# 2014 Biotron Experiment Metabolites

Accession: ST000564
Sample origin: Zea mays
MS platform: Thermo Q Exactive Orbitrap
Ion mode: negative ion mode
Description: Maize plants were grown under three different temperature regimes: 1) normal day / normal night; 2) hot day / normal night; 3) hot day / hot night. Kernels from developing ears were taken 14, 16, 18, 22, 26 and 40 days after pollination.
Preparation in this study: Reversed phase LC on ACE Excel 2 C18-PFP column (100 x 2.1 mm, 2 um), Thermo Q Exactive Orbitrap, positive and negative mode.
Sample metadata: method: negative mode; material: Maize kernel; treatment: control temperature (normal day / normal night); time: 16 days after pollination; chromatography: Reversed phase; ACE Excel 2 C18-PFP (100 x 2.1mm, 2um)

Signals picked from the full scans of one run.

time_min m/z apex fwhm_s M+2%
7.99 120.996 4.0e4 5 -
8.01 326.004 9.8e4 5 -
8.01 373.957 6.0e4 4 -
8.01 319.093 4.6e4 5 -
8.02 296.015 3.9e5 5 -
8.02 435.081 1.6e5 3 -
8.02 162.056 1.5e5 4 -
8.02 410.007 1.2e5 5 -
8.02 336.003 1.2e5 5 -
8.02 357.985 1.1e5 5 14
8.02 242.022 1.1e5 4 42
8.02 305.971 9.8e4 5 -
8.02 413.098 9.5e4 3 -
8.02 228.028 7.7e4 5 -
8.02 431.990 6.0e4 5 -
8.02 457.062 5.7e4 3 -
8.02 301.075 5.0e4 5 -
8.02 425.973 4.5e4 4 -
8.02 264.004 1.7e5 4 29
8.02 364.003 1.6e5 4 -
8.02 359.171 1.6e5 5 -
8.02 289.998 1.5e5 5 -
8.02 304.023 1.1e5 4 -
8.02 331.991 7.0e4 5 38
8.02 471.978 5.7e4 5 -
8.02 427.158 4.0e4 4 -
8.03 403.991 8.5e4 5 -
8.03 431.191 6.0e4 5 -
8.03 130.984 4.9e4 87 -
8.03 160.040 4.2e4 8 -
8.03 112.982 7.6e4 6 -
8.04 137.024 4.6e5 5 -
8.06 322.914 5.1e4 14 -
8.07 158.978 4.2e5 169 -
8.07 96.960 1.9e5 5 -
8.08 157.050 3.6e5 5 -
8.08 128.960 7.7e4 107 -
8.08 260.873 5.1e4 30 -
8.08 416.074 5.3e4 5 -
8.09 131.071 3.2e5 6 -
8.09 199.058 9.4e4 5 -
8.09 180.899 8.3e4 31 -
8.09 112.953 4.0e4 16 -
8.10 96.960 1.9e5 3 -
8.10 393.142 5.0e4 3 -
8.10 368.889 4.2e4 17 -
8.11 227.128 1.4e5 4 -
8.11 457.072 6.3e4 4 -
8.11 435.090 2.0e5 3 -
8.11 327.108 1.7e5 8 -
8.13 297.134 4.3e4 8 -
8.13 132.868 4.4e5 90 -
8.14 144.923 4.2e4 7 -
8.14 415.160 1.9e5 4 -
8.14 531.147 8.8e4 4 -
8.14 532.121 4.9e4 4 -
8.14 598.115 4.6e4 4 -
8.14 675.204 4.2e4 2 -
8.14 538.168 4.2e4 3 -
8.15 112.999 4.2e5 163 -
8.15 566.127 2.8e5 4 -
8.15 572.114 2.1e5 4 33
8.15 644.115 2.0e5 5 -
8.15 568.075 1.2e5 4 -
8.15 634.115 1.1e5 4 -
8.15 718.119 9.4e4 5 -
8.15 128.010 7.9e4 352 -
8.15 640.103 6.8e4 5 43
8.15 636.063 5.2e4 5 -
8.15 614.081 4.5e4 3 -
8.15 836.262 4.5e4 3 -
8.15 556.166 3.9e4 3 -
8.15 983.315 3.8e4 3 -
8.15 397.114 9.6e4 4 -
8.15 323.125 5.3e4 3 -
8.15 586.087 4.6e4 4 -
8.15 483.148 4.5e4 4 -
8.15 558.183 4.2e4 5 -
8.16 558.121 5.3e4 5 -
8.17 165.019 3.4e5 13 -
8.17 676.208 4.6e4 5 -
8.17 233.007 3.8e4 11 -
8.17 420.092 9.2e4 5 -
8.17 173.926 5.2e4 8 -
8.17 552.184 4.4e4 4 -
8.18 534.138 2.2e5 5 76
8.18 230.956 1.3e5 72 -
8.18 674.124 8.5e4 4 -
8.18 602.124 8.1e4 4 51
8.18 112.972 5.4e4 18 -
8.18 371.098 4.0e4 3 -
8.18 680.141 3.0e5 5 8
8.18 498.161 2.1e5 5 -
8.18 596.138 8.6e4 4 -
8.18 361.113 7.2e4 4 -
8.19 748.129 7.1e4 5 -
8.19 696.107 4.0e4 4 -
8.19 351.129 4.8e4 5 -
8.20 174.056 2.0e5 5 -
8.20 424.085 9.8e4 4 -
8.20 372.085 2.9e5 4 -
8.20 374.082 9.6e4 4 -
8.20 204.956 9.3e4 149 -
8.20 434.086 6.1e4 6 -
8.20 566.148 4.3e4 4 -
8.21 294.953 6.1e4 38 -
8.21 399.104 4.0e4 4 -
8.22 281.139 7.9e4 4 -
8.22 518.089 7.1e4 4 -
8.22 190.051 4.9e4 4 -
8.22 203.092 4.8e4 4 -
8.22 373.089 4.9e4 4 -
8.23 75.008 1.2e5 9 -
8.23 448.109 1.0e5 4 -
8.23 402.103 6.7e4 4 -
8.23 470.092 5.9e4 4 -
8.24 153.019 6.8e4 7 -
8.24 96.960 1.9e5 13 -
8.24 355.103 8.6e4 4 -
8.24 421.135 6.0e4 4 -
8.27 226.966 1.6e5 116 -
8.27 453.100 1.6e5 4 -
8.28 375.127 1.6e5 4 -
8.28 443.114 5.9e4 4 -
8.28 421.090 4.1e4 5 -
8.29 92.007 2.2e5 3 -
8.29 75.008 1.1e5 11 -
8.29 90.994 4.2e4 3 -
8.29 432.048 3.8e4 5 -
8.29 408.069 2.9e5 4 29
8.29 502.052 1.8e5 4 5
8.29 499.108 1.3e5 5 -
8.29 430.051 1.2e5 5 -
8.29 776.299 4.9e4 3 -
8.29 498.039 4.5e4 6 -
8.30 841.251 1.9e5 3 12
8.30 164.035 1.5e5 4 -
8.30 745.195 1.5e5 2 -
8.30 576.057 1.4e5 5 5
8.30 470.071 1.3e5 4 -
8.30 570.039 1.1e5 5 -
8.30 767.177 1.1e5 3 -
8.30 112.982 8.3e4 3 -
8.30 492.054 7.7e4 4 -
8.30 910.244 5.2e4 3 -
8.30 531.146 5.1e4 4 -
8.30 518.023 4.9e4 3 -
8.30 835.163 4.5e4 2 -
8.30 638.027 4.3e4 5 -
8.30 504.127 4.9e5 4 29
8.30 572.114 1.1e5 5 33
8.30 149.012 6.7e4 4 -
8.31 568.075 5.4e4 5 -
8.31 566.129 1.3e5 4 -
8.31 909.241 1.1e5 3 -
8.31 644.116 1.1e5 5 -
8.31 718.119 8.7e4 5 -
8.31 937.312 4.7e4 3 -
8.32 220.062 4.3e4 4 -
8.32 644.042 5.0e4 6 -
8.32 353.051 4.4e4 5 -
8.35 80.974 8.2e4 336 -
8.36 186.113 2.0e5 5 -
8.36 112.953 4.4e4 6 -
8.37 528.172 1.9e5 5 8
8.38 596.160 4.8e4 4 -
8.39 142.975 4.9e4 159 -
8.39 332.125 5.9e4 4 -
8.40 388.874 4.0e4 13 -
8.40 124.983 4.0e4 66 -
8.41 134.865 2.8e5 83 -
8.42 96.960 2.0e5 10 -
8.43 89.024 1.9e5 16 -
8.43 235.926 9.6e4 125 -
8.43 247.119 5.2e4 4 -
8.43 334.910 4.2e4 13 -
8.44 126.979 1.6e5 175 -
8.44 136.863 1.3e5 85 -
8.45 102.949 5.8e4 197 -
8.45 179.035 5.5e4 6 -
8.47 159.979 5.7e4 97 -
8.47 113.018 3.9e4 8 -
8.47 112.972 6.1e4 20 -
8.47 171.066 5.3e4 8 -
8.47 189.077 4.2e4 7 -
8.47 316.896 4.2e4 15 -
8.47 182.921 3.8e4 13 -
8.48 383.061 9.4e4 5 -
8.48 159.066 8.2e4 6 -
8.48 232.944 2.0e5 257 -
8.48 248.909 7.6e4 88 -
8.49 75.008 1.0e5 2 -
8.50 322.914 5.8e4 13 -
8.50 140.986 5.0e4 42 -
8.51 90.994 4.3e4 9 -
8.52 207.931 9.0e4 138 -
8.52 112.954 4.3e4 3 -
8.54 302.114 2.5e5 4 -
8.54 145.087 2.4e5 5 -
8.54 146.961 1.7e5 62 -
